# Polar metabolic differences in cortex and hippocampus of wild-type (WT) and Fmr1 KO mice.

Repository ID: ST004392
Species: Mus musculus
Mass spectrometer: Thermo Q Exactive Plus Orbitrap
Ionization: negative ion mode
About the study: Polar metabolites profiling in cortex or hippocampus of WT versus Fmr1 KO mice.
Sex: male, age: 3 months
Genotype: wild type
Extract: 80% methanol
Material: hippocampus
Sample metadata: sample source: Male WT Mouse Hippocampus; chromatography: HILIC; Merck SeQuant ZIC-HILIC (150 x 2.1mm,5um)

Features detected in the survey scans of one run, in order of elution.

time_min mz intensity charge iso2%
13.99 183.067 4.5e4 - -
13.99 135.055 4.3e4 - -
13.99 190.073 4.3e4 - -
13.99 188.057 4.3e4 - -
13.99 150.030 3.9e4 - -
13.99 174.078 3.7e4 - -
13.99 174.066 3.6e4 - -
13.99 226.073 3.6e4 - -
13.99 149.035 3.6e4 - -
13.99 255.100 3.4e4 - -
13.99 243.100 3.1e4 - -
13.99 229.084 2.9e4 - -
13.99 241.084 2.9e4 - -
14.01 78.958 2.4e5 - -
14.01 166.061 3.7e4 - -
14.01 254.982 2.9e4 - -
14.04 112.936 3.3e5 - -
14.04 88.039 1.9e5 - -
14.04 74.992 1.7e5 - -
14.04 114.932 3.2e4 - -
14.08 91.029 1.3e5 - -
14.11 131.035 2.0e5 - -
14.11 150.066 8.2e4 - -
14.11 216.088 5.5e4 - -
14.11 214.073 4.2e4 - -
14.11 174.066 4.2e4 - -
14.11 228.089 4.0e4 - -
14.11 203.093 3.7e4 - -
14.11 210.078 3.6e4 - -
14.11 191.057 3.5e4 - -
14.11 183.067 3.4e4 - -
14.11 89.013 3.2e4 - -
14.11 674.885 3.1e4 - -
14.11 188.057 3.1e4 - -
14.11 230.104 2.9e4 - -
14.11 196.062 2.9e4 - -
14.13 639.154 3.8e4 - -
14.13 152.045 3.7e4 - -
14.18 607.246 4.3e4 - -
14.21 131.035 1.2e5 - -
14.21 91.029 1.0e5 - -
14.26 674.829 3.1e4 - -
14.28 129.091 2.7e5 - -
14.28 123.044 1.4e5 - -
14.30 74.992 1.7e5 - -
14.30 196.928 3.3e4 - -
14.35 132.867 3.0e4 - -
14.38 115.075 3.1e5 - -
14.38 88.039 2.3e5 - -
14.43 78.958 2.1e5 - -
14.45 74.992 1.7e5 - -
14.45 122.032 3.0e4 - -
14.47 116.958 2.9e4 - -
14.50 116.927 1.5e5 - -
14.50 146.035 3.1e4 - -
14.50 139.006 2.9e4 - -
14.57 91.028 6.5e4 - -
14.60 115.075 3.2e5 - -
14.60 78.958 2.1e5 - -
14.60 125.899 3.7e4 - -
14.62 96.968 2.2e5 - -
14.62 94.992 1.6e5 - -
14.62 131.034 9.5e4 - -
14.62 175.062 8.9e4 - -
14.62 96.976 8.6e4 - -
14.62 150.066 8.0e4 - -
14.62 149.046 6.7e4 - -
14.62 125.034 5.6e4 - -
14.62 151.050 3.5e4 - -
14.69 88.039 2.0e5 - -
14.74 78.958 2.2e5 - -
14.74 131.035 8.7e4 - -
14.74 107.024 6.0e4 - -
14.74 177.077 4.4e4 - -
14.74 202.073 4.1e4 - -
14.74 164.046 3.0e4 - -
14.74 182.955 2.9e4 - -
14.77 109.039 3.3e5 - -
14.77 129.091 2.9e5 - -
14.77 91.029 1.0e5 - -
14.77 187.062 3.7e4 - -
14.79 133.040 4.0e4 - -
14.82 88.039 2.9e5 - -
14.82 130.086 1.5e5 - -
14.84 82.028 1.0e5 - -
14.86 74.989 3.1e4 - -
14.91 90.970 2.0e5 - -
14.91 190.073 2.9e4 - -
14.94 96.968 2.3e5 - -
14.96 74.992 1.7e5 - -
14.96 130.086 1.6e5 - -
14.96 162.960 1.3e5 - -
14.96 135.044 3.7e4 - -
14.99 78.958 2.0e5 - -
14.99 140.964 1.1e5 - -
14.99 134.972 3.4e4 - -
15.01 196.935 4.0e4 - -
15.06 94.992 2.2e5 - -
15.06 201.113 2.9e4 - -
15.08 123.044 1.7e5 - -
